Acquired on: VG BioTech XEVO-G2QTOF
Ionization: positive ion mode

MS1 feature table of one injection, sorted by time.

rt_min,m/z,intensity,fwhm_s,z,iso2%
4.96,535.226,7.1e2,1,-,-
4.96,253.189,6.8e2,1,-,-
4.96,497.180,5.9e2,2,-,-
4.96,989.488,9.8e2,1,-,-
4.96,469.262,6.8e2,2,-,-
4.96,604.352,5.7e2,1,-,-
4.96,817.332,1.2e3,1,-,-
4.97,551.230,1.3e3,2,-,-
4.97,637.303,1.1e3,3,-,-
4.97,426.311,8.2e2,2,1,-
4.97,467.242,6.5e2,1,-,-
4.97,451.241,5.8e2,1,-,-
4.97,609.295,1.4e3,1,-,-
4.97,635.302,9.7e2,2,-,-
4.97,280.637,7.1e2,1,-,-
4.97,647.379,6.4e2,0,-,-
4.97,591.276,5.8e2,1,-,-
4.97,811.350,1.8e3,3,-,-
4.97,735.323,6.5e2,1,-,-
4.98,814.290,8.7e2,3,-,-
4.98,603.367,6.7e2,1,-,-
4.98,585.346,1.0e3,1,-,-
4.98,295.138,6.7e2,3,-,-
4.98,1264.630,6.4e2,1,-,-
4.98,367.121,1.1e3,1,-,-
4.98,535.236,1.0e3,3,-,-
4.98,794.357,1.1e3,2,1,-
4.98,737.325,6.0e2,1,-,-
4.98,609.285,1.3e3,3,-,-
4.98,1083.501,1.3e3,2,-,-
4.98,367.125,1.1e3,5,-,-
4.98,663.370,1.0e3,3,-,-
4.98,541.795,7.3e2,2,2,-
4.98,317.248,7.1e2,3,-,-
4.98,1193.531,6.6e2,2,1,-
4.98,286.128,6.4e2,1,-,-
4.98,1082.498,1.9e3,2,1,-
4.98,576.299,1.8e3,3,1,-
4.98,588.268,1.0e3,1,-,-
4.98,109.028,9.4e2,8,-,-
4.98,609.272,9.1e2,2,-,-
4.98,628.291,8.3e2,2,-,-
4.98,421.196,7.4e2,1,-,-
4.99,771.397,1.1e3,2,-,-
4.99,407.290,8.8e2,1,-,-
4.99,387.268,8.5e2,2,-,-
4.99,1449.711,6.7e2,1,1,-
4.99,812.352,6.6e2,3,-,-
4.99,992.413,6.0e2,2,-,-
4.99,610.307,6.0e2,1,-,-
4.99,755.348,1.0e3,1,-,-
4.99,281.226,1.0e3,3,1,-
4.99,1262.671,6.7e2,1,1,-
4.99,285.630,1.7e3,3,-,-
4.99,145.049,8.2e2,5,-,-
4.99,585.328,7.1e2,1,-,-
4.99,299.166,7.0e2,1,-,-
4.99,781.370,6.5e2,0,-,-
4.99,585.344,1.1e3,4,1,-
4.99,1448.719,5.9e2,2,-,-
4.99,346.246,1.9e3,3,-,-
4.99,991.404,1.6e3,3,1,-
4.99,269.191,1.1e3,3,-,-
4.99,567.230,1.1e3,2,-,-
4.99,588.261,1.0e3,1,-,-
4.99,464.211,7.9e2,2,-,-
5.00,122.027,9.6e2,3,-,-
5.00,123.081,7.7e2,5,-,-
5.00,881.402,7.3e2,2,-,-
5.00,1126.597,5.9e2,1,-,-
5.00,294.635,1.6e3,3,-,-
5.00,1470.724,1.2e3,2,-,-
5.00,628.360,1.2e3,3,1,-
5.00,790.405,1.1e3,3,-,-
5.00,443.305,1.0e3,1,-,-
5.00,123.078,8.0e2,1,-,-
5.00,794.373,6.6e2,1,-,-
5.00,689.350,5.9e2,4,-,-
5.00,421.187,1.3e3,3,-,-
5.00,794.352,6.9e2,2,-,-
5.00,535.249,6.2e2,1,-,-
5.00,646.370,1.7e3,3,-,-
5.00,125.096,1.1e3,4,-,-
5.00,280.637,9.3e2,2,-,-
5.00,737.332,6.8e2,2,-,-
5.00,749.376,6.6e2,2,1,-
5.00,1406.648,1.2e3,2,-,-
5.00,1274.616,7.9e2,2,1,-
5.00,310.227,7.5e2,2,-,-
5.00,781.380,6.5e2,1,-,-
5.00,299.163,6.5e2,1,-,-
5.00,609.352,6.3e2,1,-,-
5.00,300.243,6.0e2,2,-,-
5.00,1409.671,5.8e2,1,1,-
5.01,127.039,1.8e3,8,-,-
5.01,457.299,1.4e3,1,-,-
5.01,771.385,7.6e2,2,1,-
5.01,170.088,8.1e2,4,-,-
5.01,781.369,1.1e3,1,1,-
5.01,739.356,9.9e2,1,-,-
